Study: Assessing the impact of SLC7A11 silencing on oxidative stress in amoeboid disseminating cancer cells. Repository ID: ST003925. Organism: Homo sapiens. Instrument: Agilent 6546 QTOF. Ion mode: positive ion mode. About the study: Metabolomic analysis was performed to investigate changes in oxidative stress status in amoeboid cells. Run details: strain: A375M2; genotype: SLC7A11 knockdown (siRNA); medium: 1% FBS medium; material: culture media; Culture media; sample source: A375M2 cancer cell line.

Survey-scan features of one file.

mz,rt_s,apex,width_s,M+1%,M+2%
1237.319,255,1.1e5,6,52,28
133.031,255,5.6e4,6,8,-
1259.299,255,4.9e4,6,54,33
619.164,256,1.7e6,7,21,11
618.162,256,8.4e4,7,-,-
601.153,256,8.2e4,8,22,12
490.121,256,8.1e4,7,18,12
361.079,256,6.3e4,6,11,10
641.145,257,3.9e5,9,21,13
657.111,257,7.7e4,6,25,13
180.035,257,4.9e4,5,-,-
152.070,258,2.2e6,7,9,1
134.059,258,1.4e6,7,10,1
124.075,258,6.7e5,6,8,-
170.080,258,2.2e5,7,10,1
106.064,258,1.5e5,7,-,-
314.205,258,1.1e5,8,22,3
123.067,258,7.0e4,7,-,-
102.054,259,5.4e4,13,6,-
130.049,260,9.6e5,7,6,1
426.080,261,3.2e5,8,19,4
297.038,261,2.9e5,8,13,3
410.102,261,1.3e5,8,34,20
555.121,261,7.7e4,8,25,6
269.043,261,6.2e4,7,12,-
152.031,261,5.7e4,7,9,-
174.013,262,1.8e5,7,6,-
140.001,262,9.6e4,10,5,-
300.187,263,1.8e5,25,-,-
167.996,263,9.7e4,11,6,-
319.019,263,7.1e4,8,15,-
448.061,263,6.7e4,7,18,6
325.036,263,6.3e4,6,14,-
155.080,264,1.1e6,10,8,9
201.086,264,1.1e5,8,12,-
411.030,264,8.2e4,7,16,5
121.991,264,7.4e4,11,5,-
126.054,265,5.2e5,11,8,-
113.070,265,1.4e5,11,7,9
368.074,265,7.1e4,7,15,-
390.056,265,4.9e4,7,19,-
245.049,266,1.1e5,9,11,3
130.097,270,7.9e4,29,10,-
300.165,271,4.0e6,29,17,2
195.112,272,5.1e5,29,12,-
241.117,272,1.3e5,29,14,-
322.147,272,1.2e5,18,15,3
283.138,274,5.3e4,28,16,-
569.181,299,8.0e4,4,18,8
128.985,301,7.0e4,22,5,-
185.091,302,4.5e5,20,11,2
231.096,302,4.9e4,20,12,-
253.078,303,7.9e4,15,13,3
275.060,303,6.1e4,12,12,-
272.159,317,6.4e5,12,13,2
209.127,317,4.3e5,14,13,2
255.132,317,5.7e4,14,17,-
226.153,318,5.2e4,13,14,-
204.062,320,5.8e4,46,12,-
105.044,328,9.4e4,40,10,-
103.053,328,7.4e4,40,-,-
123.043,329,1.1e6,41,-,-
119.048,329,6.0e5,39,-,-
137.059,329,6.2e4,40,-,-
136.075,330,1.7e6,43,9,-
274.038,331,1.4e5,18,-,-
121.064,331,1.3e5,39,-,-
146.026,331,1.2e5,21,8,5
118.064,331,8.9e4,37,-,-
252.056,332,3.4e5,18,9,5
206.051,332,1.9e5,20,-,-
109.064,332,6.1e4,41,10,-
230.048,332,6.1e4,19,11,6
165.054,333,4.7e5,38,12,1
182.080,333,4.3e5,31,11,-
147.043,333,2.2e5,40,-,-
100.021,333,1.2e5,20,-,-
120.052,333,5.6e4,42,-,-
123.053,334,2.4e5,24,-,-
124.047,334,9.5e4,40,-,-
107.048,336,9.9e4,41,11,-
169.096,339,7.2e4,66,12,-
395.990,342,5.0e4,44,-,-
214.917,357,1.3e5,89,-,-
118.920,357,5.2e4,52,-,-
196.906,358,9.2e4,85,-,-
155.080,365,3.1e5,10,9,10
215.015,369,1.4e5,9,8,2
406.943,369,8.6e4,13,10,5
198.952,369,6.3e4,67,-,-
158.960,370,5.1e4,51,-,-
171.112,385,5.8e4,43,12,-
343.958,388,5.4e4,13,7,-
130.049,390,3.8e5,43,7,-
132.101,391,2.3e5,22,8,1
346.010,400,5.6e4,16,11,-
486.032,400,5.6e4,27,16,5
310.076,401,5.5e4,20,15,12
294.104,402,2.9e6,20,14,2
565.219,402,8.8e4,17,28,7
209.091,403,1.2e6,42,12,1
255.096,403,7.9e5,31,13,2
272.122,403,6.2e5,26,12,2
126.054,403,3.1e5,48,-,-
226.117,403,3.1e5,27,12,2
181.096,403,2.0e5,43,11,-
156.064,403,1.7e5,42,9,-
314.205,403,9.9e4,5,18,-
316.086,403,9.5e4,23,15,3
110.059,403,6.1e4,31,-,-
227.101,404,5.6e4,25,12,-
229.153,404,5.5e4,6,15,-
152.069,405,1.1e6,5,9,1
134.059,405,4.9e5,4,9,-
170.080,405,3.2e5,5,10,-
124.075,405,1.9e5,5,8,-
185.091,405,7.1e4,8,11,-
559.138,405,6.0e4,5,-,-
106.064,405,5.3e4,5,-,-
601.152,406,2.4e5,5,20,11
679.188,406,5.5e4,4,23,-
619.163,409,2.2e6,6,21,12
1237.318,409,1.6e5,5,53,32
490.121,409,1.4e5,6,16,11
618.161,409,1.1e5,6,-,-
541.127,409,7.3e4,6,23,12
412.085,409,6.2e4,6,16,12
182.051,409,5.4e4,7,-,-
231.042,409,4.6e4,6,11,-
361.079,410,9.1e4,7,10,10
311.093,410,6.4e4,7,11,5
130.096,410,6.2e4,5,-,-
180.035,410,5.3e4,7,6,-
300.165,411,3.3e6,5,15,2
195.111,411,4.2e5,5,12,-
641.144,411,2.8e5,5,22,13
241.116,411,1.0e5,5,14,-
657.110,411,6.6e4,9,21,14
138.065,413,4.4e5,6,6,1
198.086,413,3.3e5,6,12,1
211.106,413,2.8e5,6,15,1
257.111,413,1.0e5,7,14,-
180.075,413,7.6e4,7,10,-
169.096,413,5.5e4,5,11,-
193.096,413,5.5e4,7,15,-
156.075,415,1.5e5,9,10,-
281.123,416,3.8e6,7,14,2
235.117,416,2.9e6,7,14,1
109.063,416,3.1e5,7,-,-
110.070,416,2.9e5,9,6,1
252.056,416,1.9e5,5,8,5
162.065,416,1.0e5,7,10,-
206.051,416,8.0e4,6,6,6
274.038,416,6.8e4,6,11,5
237.132,416,5.3e4,10,14,-
136.075,417,6.5e5,6,9,-
123.043,417,3.7e5,6,9,-
119.048,417,1.9e5,6,17,-
165.053,417,1.5e5,6,10,-
182.080,417,1.2e5,5,9,-
147.043,417,7.2e4,6,11,8
432.235,419,4.7e4,9,23,-
301.141,420,7.2e4,10,15,9
346.010,420,6.0e4,22,10,-
294.104,422,2.7e6,6,14,2
209.091,422,1.3e6,6,11,-
198.086,422,8.5e5,5,9,1
255.096,422,7.2e5,6,12,-
272.122,422,4.3e5,6,14,2
130.049,422,4.1e5,6,7,1
126.054,422,3.8e5,6,8,-
138.065,422,3.6e5,5,7,1
226.117,422,2.7e5,6,13,2
156.064,422,1.8e5,6,10,-
180.075,422,9.4e4,5,11,-
316.085,422,8.4e4,7,13,-
110.059,422,7.0e4,6,8,-
314.180,422,5.6e4,7,18,-
565.218,423,6.9e4,6,31,7
277.077,423,5.3e4,6,17,-
555.143,425,7.6e4,6,22,12
577.124,425,4.9e4,6,24,11
281.122,426,2.0e6,6,15,2
235.117,426,1.6e6,7,13,-
109.062,426,1.6e5,7,-,-
211.106,427,3.4e5,8,13,2
303.104,427,2.0e5,6,17,3
257.111,427,1.2e5,8,15,-
193.096,427,7.1e4,8,13,-
239.101,427,4.8e4,9,13,-
279.093,428,1.5e5,8,16,4
454.150,429,5.0e4,5,16,7
295.138,431,9.4e5,6,15,2
249.133,431,3.8e5,6,14,-
132.101,432,1.4e5,22,9,-
267.093,433,6.2e5,12,12,2
245.111,433,4.7e5,13,14,-
252.056,433,2.3e5,6,7,5
206.051,433,2.2e5,6,7,6
146.026,433,1.5e5,6,8,6
100.021,433,1.4e5,7,5,5
274.038,433,1.3e5,5,7,5
198.951,433,7.0e4,27,-,-
165.025,433,6.4e4,6,-,-
118.016,433,5.6e4,7,-,-
218.137,434,3.4e5,6,12,2
159.064,434,5.7e4,6,8,-
328.196,437,3.4e5,10,16,3
241.117,438,7.9e5,8,13,2
126.054,438,4.3e5,19,-,-
184.041,438,3.2e5,7,10,5
248.076,438,1.0e5,7,-,-
295.088,438,5.4e4,6,13,-
195.111,439,3.8e6,15,12,1
299.119,439,1.1e5,6,16,-
615.167,439,6.5e4,6,22,11
167.080,439,5.1e4,15,9,-
263.134,440,8.4e4,13,-,-
694.226,441,1.0e5,6,33,12
199.106,443,1.1e6,22,10,-
181.096,443,6.6e5,6,10,-
100.075,443,2.9e5,16,6,-
227.101,443,1.7e5,16,13,-
171.111,443,1.5e5,21,10,-
459.021,443,6.1e4,21,-,-
183.111,443,5.9e4,6,-,-
252.056,444,9.0e4,5,11,-
206.051,445,1.3e5,5,7,5
100.021,445,9.7e4,5,4,5
146.026,445,9.6e4,5,9,-
313.080,445,5.4e4,11,13,-
204.038,446,7.7e4,8,-,-
263.098,447,2.4e6,15,14,2
285.079,448,5.5e4,15,-,-
230.046,449,1.6e6,9,10,5
247.073,449,9.5e5,10,-,-
202.052,449,2.6e5,10,-,-
128.070,449,1.3e5,18,11,-
460.982,449,6.8e4,11,14,8
113.005,450,3.0e5,8,7,5
269.055,450,1.7e5,13,-,-
295.088,450,7.5e4,6,15,-
265.091,450,5.2e4,5,-,-
285.019,450,5.1e4,11,11,-
376.145,451,8.5e5,9,18,3
354.163,451,3.2e5,10,20,3
322.135,451,2.0e5,8,18,3
209.127,453,9.6e4,5,-,-
177.101,453,5.0e4,10,12,-
214.916,454,9.6e4,19,-,-
196.906,454,7.5e4,18,-,-
265.127,454,6.9e4,7,12,-
804.233,454,5.8e4,8,37,18
160.074,455,6.9e5,7,10,1
328.098,455,1.6e5,7,16,5
257.055,455,1.1e5,5,10,-
130.064,456,1.3e5,4,11,-
329.079,457,4.4e5,6,13,5
158.026,458,6.8e5,7,8,-
212.036,458,4.0e5,7,10,4
300.153,458,5.6e4,5,17,-
307.098,459,2.8e6,8,12,5
201.068,459,1.7e6,9,10,5
290.071,459,7.6e5,9,11,5
613.188,459,1.1e5,5,25,-
186.057,459,7.3e4,11,12,5
306.096,459,6.5e4,9,-,-
434.123,460,4.8e4,12,22,-
487.241,461,5.5e5,13,24,5
372.608,461,1.5e5,13,33,-
200.090,461,6.1e4,11,-,-
744.210,462,4.3e6,11,30,13
130.049,462,2.4e5,12,6,-
209.090,462,2.3e5,12,13,-
743.208,462,2.2e5,11,-,-
615.168,462,1.9e5,11,22,12
490.120,462,1.9e5,12,20,-
255.096,462,1.8e5,12,13,-
361.079,462,1.5e5,12,11,10
278.569,462,1.4e5,12,26,-
1487.410,462,1.1e5,9,64,40
427.089,462,8.1e4,12,16,12
666.173,462,8.1e4,11,30,17
180.035,462,7.4e4,12,-,-
436.139,462,7.4e4,12,19,-
311.092,462,6.6e4,12,14,7
248.061,462,6.2e4,11,-,-
745.265,462,5.8e4,9,46,13
412.085,462,5.6e4,11,16,13
143.080,462,5.3e4,13,-,-
246.045,462,5.1e4,12,-,-
182.051,463,5.9e4,12,-,-
238.022,463,5.4e4,10,7,10
142.031,463,5.2e4,12,-,-
156.064,463,5.0e4,12,8,-
397.206,465,2.9e6,7,24,4
209.127,465,8.9e5,7,12,1
726.198,465,2.1e5,9,28,14
782.156,466,7.1e4,14,33,16
255.132,466,5.6e4,8,19,-
766.190,467,2.6e5,14,29,15
391.581,467,6.8e4,14,31,-
120.043,467,5.0e4,5,9,-
958.118,467,4.7e4,8,31,18
419.187,468,2.0e5,6,21,4
195.111,469,2.7e6,10,12,1
328.098,469,1.3e5,11,-,-
263.098,470,8.4e5,6,13,2
241.116,470,4.0e5,10,14,2
158.959,470,5.0e4,7,-,-
142.085,470,4.8e4,9,14,-
555.142,471,2.8e5,5,23,14
264.143,471,2.0e5,5,15,-
214.916,471,9.9e4,7,-,-
196.906,471,8.0e4,7,-,-
118.920,471,5.4e4,6,-,-
577.124,471,5.3e4,6,23,16
376.127,473,6.9e4,18,19,-
307.097,475,1.3e6,8,11,5
201.067,475,8.0e5,8,9,5
158.026,475,2.5e5,8,7,5
635.169,475,8.2e4,7,25,12
328.078,475,6.8e4,8,-,-
613.187,475,4.9e4,7,25,-
329.079,476,2.5e6,8,12,5
290.071,476,4.5e5,8,13,5
212.036,476,1.9e5,8,12,5
351.061,476,1.0e5,8,11,-
113.004,476,9.0e4,8,7,5
345.051,476,8.9e4,8,13,13
510.122,476,5.3e4,8,21,-
128.069,476,4.9e4,8,-,-
468.165,479,1.9e5,9,20,8
555.142,479,1.3e5,8,25,12
490.146,479,1.3e5,7,19,7
577.123,479,5.2e4,7,26,-
131.048,480,1.9e5,12,12,-
105.069,480,1.4e5,12,11,-
149.058,480,5.5e4,12,-,-
120.080,481,1.2e7,13,11,-
103.053,481,4.3e6,12,10,-
107.048,481,7.5e5,12,8,-
105.044,481,6.8e5,12,7,-
166.085,481,3.4e5,12,11,-
119.072,481,1.9e5,12,-,-
102.045,481,1.4e5,12,-,-
118.064,481,1.3e5,12,-,-
188.066,481,1.0e5,5,12,-
369.109,481,9.7e4,10,22,-
121.064,481,7.7e4,12,-,-
379.994,481,6.9e4,12,14,-
398.109,482,6.5e4,14,18,8
220.116,483,9.0e5,4,10,1
202.105,483,1.7e5,5,13,-
184.095,483,1.3e5,5,11,-
264.079,483,7.9e4,4,11,-
242.098,484,3.5e6,6,10,2
461.206,484,1.7e5,6,23,6
477.171,484,7.0e4,4,20,-
258.063,484,6.7e4,6,10,-
434.025,484,6.2e4,6,13,-
496.164,486,1.5e6,6,18,7
518.145,486,3.5e5,5,18,6
367.122,486,1.2e5,5,13,-
495.163,486,7.4e4,6,-,-
534.111,486,4.7e4,5,23,-
211.143,487,1.5e7,5,15,1
169.132,487,8.1e5,5,10,-
124.074,487,8.0e5,5,7,-
138.090,487,5.3e5,5,9,-
155.080,487,4.4e5,5,9,-
183.148,487,4.3e5,5,12,-
112.111,487,4.0e5,5,8,-
126.054,487,3.1e5,5,6,-
209.127,487,2.8e5,5,14,30
468.128,487,1.1e5,5,20,8
140.106,487,7.2e4,5,-,-
143.080,487,7.1e4,5,-,-
113.070,487,6.4e4,4,-,-
458.121,488,2.9e5,3,19,-
450.154,488,8.2e4,6,15,5
158.025,489,3.2e5,20,8,5
435.138,489,2.1e5,20,-,-
267.077,489,8.7e4,20,15,6
128.069,489,5.8e4,20,-,-
295.126,489,5.6e4,5,-,-
354.163,489,4.7e4,4,22,-
436.140,490,8.2e6,20,18,6
202.070,490,7.9e4,20,-,-
201.067,494,8.5e5,20,-,-
598.190,494,5.9e4,15,28,9
871.271,503,8.3e5,18,34,16
1306.402,503,8.7e4,18,60,29
307.097,504,1.8e6,19,11,5
358.104,504,8.8e5,20,16,6
290.071,504,3.7e5,20,12,6
212.036,504,1.5e5,21,12,2
373.107,504,1.4e5,19,17,7
330.109,504,8.7e4,20,16,-
113.004,504,6.8e4,22,7,-
